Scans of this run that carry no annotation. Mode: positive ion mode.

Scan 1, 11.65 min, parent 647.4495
121.1013 [9] 124.0836 [15] 423.2023 [15] 424.2248 [10] 465.2942 [9]
535.3134 [25] 536.3284 [19] 537.3292 [10] 587.4298 [9] 588.4099 [12]
631.5102 [9] 644.5623 [11] 645.5148 [13] 647.4517 [100]

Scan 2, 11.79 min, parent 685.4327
117.0943 [9] 167.0558 [10] 189.0977 [10] 255.2780 [10] 299.0597 [9]
307.1472 [9] 355.0621 [14] 356.0658 [11] 359.0182 [15] 367.1312 [9]
384.1861 [10] 456.1753 [9] 664.4480 [10] 685.4340 [100]

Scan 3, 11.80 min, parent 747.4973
166.0869 [8] 184.0799 [9] 251.0901 [16] 253.0850 [9] 275.0949 [8]
381.2237 [9] 388.2214 [9] 575.3569 [11] 687.4798 [14] 743.5291 [8]
744.5299 [16] 744.5497 [20] 745.5492 [11] 747.5015 [100]

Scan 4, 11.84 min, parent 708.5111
329.1264 [13] 461.2848 [14] 495.2651 [33] 496.2693 [33] 551.3281 [100]
552.3328 [26] 607.3882 [60] 607.4490 [15] 608.3958 [29] 608.4905 [16]
663.4559 [53] 663.5787 [24] 664.4537 [50] 687.4927 [17]

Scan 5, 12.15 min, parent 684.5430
179.0643 [25] 189.0550 [36] 199.1461 [25] 212.1577 [24] 225.0727 [100]
226.0768 [56] 269.2398 [29] 301.1691 [26] 355.2196 [46] 552.3361 [26]
574.3170 [26] 608.3894 [37] 664.4438 [28] 665.4584 [41]

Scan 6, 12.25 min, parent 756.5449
76.0080 [10] 110.8584 [15] 117.0607 [10] 124.0824 [10] 164.0063 [13]
184.0740 [21] 226.9534 [13] 260.1750 [10] 264.1305 [12] 320.1482 [11]
321.1509 [19] 711.5406 [12] 750.3188 [11] 756.5435 [100]

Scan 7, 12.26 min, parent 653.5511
151.1143 [9] 168.1052 [9] 175.1044 [10] 179.0662 [11] 207.0726 [19]
225.0753 [100] 243.0883 [11] 264.1270 [18] 282.1316 [13] 282.2844 [9]
321.2494 [10] 355.2048 [10] 387.2298 [9] 433.3375 [12]

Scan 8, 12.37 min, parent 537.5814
83.0439 [33] 164.9111 [30] 240.2771 [32] 256.2596 [31] 260.1643 [31]
264.2679 [62] 282.3149 [65] 285.3005 [66] 409.1938 [47] 489.3346 [33]
499.3893 [32] 535.3326 [35] 535.5046 [31] 537.5811 [100]

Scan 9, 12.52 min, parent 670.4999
95.0826 [12] 177.0838 [15] 181.0499 [15] 205.1357 [16] 210.9964 [12]
216.9278 [14] 239.0922 [21] 246.1502 [12] 262.1386 [12] 264.9461 [12]
273.1559 [13] 311.2886 [14] 558.3721 [16] 670.5039 [100]

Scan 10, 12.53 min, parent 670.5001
124.0857 [17] 181.0506 [14] 207.1343 [15] 233.1617 [14] 273.1898 [16]
288.2691 [15] 334.1146 [16] 427.0562 [14] 446.2491 [17] 471.3226 [14]
558.3719 [18] 559.3848 [15] 667.4147 [19] 670.5002 [100]

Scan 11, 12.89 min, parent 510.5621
101.0711 [7] 143.0721 [9] 187.1221 [9] 221.1837 [7] 254.2896 [16]
258.2814 [10] 282.3151 [15] 286.3171 [7] 307.8007 [8] 369.1890 [7]
492.5366 [9] 493.5534 [14] 508.5825 [17] 510.5666 [100]

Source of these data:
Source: Pseudomonas aeruginosa
Instrument: maXis
Study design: Pseudomonas aeruginosa strains were grown as cultures with or without bicarbonate, and the agar medium was sampled at positions through its depth and width (3D sectioning) for metabolomics. The design compares several strains (PAO1, PA14, and two cystic fibrosis isolates) with and without bicarbonate, along with medium controls.
Treatment: no bicarbonate (control)
Strain: PA14
Title: Bicarbonate and Pseudomonas 3D
